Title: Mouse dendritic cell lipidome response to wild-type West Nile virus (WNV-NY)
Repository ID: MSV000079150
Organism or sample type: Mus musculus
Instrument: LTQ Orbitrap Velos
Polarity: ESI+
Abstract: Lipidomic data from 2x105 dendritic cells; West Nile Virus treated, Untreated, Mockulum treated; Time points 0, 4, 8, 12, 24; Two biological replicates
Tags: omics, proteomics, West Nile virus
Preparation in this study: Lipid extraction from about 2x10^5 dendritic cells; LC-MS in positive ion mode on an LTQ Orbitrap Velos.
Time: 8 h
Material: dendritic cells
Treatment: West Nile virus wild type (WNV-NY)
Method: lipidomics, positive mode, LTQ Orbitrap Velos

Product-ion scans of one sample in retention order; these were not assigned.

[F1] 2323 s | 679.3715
281.9166 → 13 | 486.3026 → 15 | 491.4166 → 14 | 565.2522 → 14 | 621.6458 → 24 |
644.4327 → 22 | 661.2823 → 51 | 662.5147 → 63 | 669.8503 → 24 | 679.3782 → 100

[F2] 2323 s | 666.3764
215.1458 → 3 | 223.0538 → 4 | 271.2085 → 7 | 279.1168 → 10 | 335.1805 → 10 |
433.1583 → 5 | 453.1279 → 7 | 509.1900 → 38 | 565.2532 → 15 | 621.3163 → 100

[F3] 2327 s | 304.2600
103.0296 → 14 | 174.0087 → 13 | 215.1932 → 22 | 218.1287 → 10 | 241.3013 → 11 |
259.2382 → 33 | 268.3132 → 32 | 269.1935 → 13 | 286.3305 → 100 | 287.2064 → 39

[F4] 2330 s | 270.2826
158.0987 → 100 | 159.0925 → 9 | 210.1271 → 5 | 211.1066 → 6 | 214.0256 → 6 |
228.2103 → 7 | 234.1593 → 6 | 238.9281 → 4 | 252.1585 → 63 | 253.2100 → 22

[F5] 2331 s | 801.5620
203.1815 → 9 | 219.1125 → 100 | 219.8479 → 5 | 545.6055 → 16 | 573.6108 → 9 |
616.2910 → 7 | 728.6395 → 6 | 783.7299 → 9 | 784.5649 → 14 | 792.5084 → 6

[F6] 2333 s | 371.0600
116.9692 → 14 | 159.0166 → 3 | 195.0381 → 100 | 268.9524 → 7 | 285.0129 → 4 |
310.9998 → 9 | 329.0108 → 12 | 353.0473 → 4 | 355.0734 → 3 | 371.0578 → 5

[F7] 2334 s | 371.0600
129.0729 → 7 | 195.0530 → 13 | 241.1248 → 5 | 259.1584 → 19 | 268.8003 → 6 |
294.9630 → 6 | 311.1342 → 6 | 328.9473 → 54 | 353.1257 → 23 | 355.0721 → 100

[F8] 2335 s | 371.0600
129.0325 → 3 | 147.0930 → 3 | 195.0577 → 12 | 259.1974 → 13 | 269.0410 → 3 |
294.9960 → 9 | 310.9253 → 7 | 328.9939 → 72 | 353.0945 → 27 | 355.0596 → 100

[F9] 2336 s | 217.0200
133.1748 → 18 | 140.0334 → 12 | 146.0023 → 8 | 155.0937 → 27 | 157.1513 → 24 |
158.0462 → 14 | 173.1773 → 75 | 175.1615 → 9 | 185.1248 → 20 | 199.1697 → 100

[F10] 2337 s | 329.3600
98.9853 → 100 | 174.9940 → 27 | 176.9910 → 12 | 195.0379 → 13 | 251.0016 → 2 |
252.9996 → 4 | 268.2660 → 16 | 268.9530 → 2

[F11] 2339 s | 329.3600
174.9248 → 14 | 176.9727 → 4 | 250.9751 → 49 | 251.8923 → 2 | 252.9892 → 100 |
254.0956 → 4 | 268.2302 → 14 | 311.1628 → 10

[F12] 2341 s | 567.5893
284.2198 → 100 | 284.9311 → 3 | 448.3537 → 4 | 465.2350 → 4 | 473.7861 → 3 |
511.3491 → 14 | 523.1857 → 5 | 549.1741 → 14 | 549.9218 → 6 | 550.9128 → 6
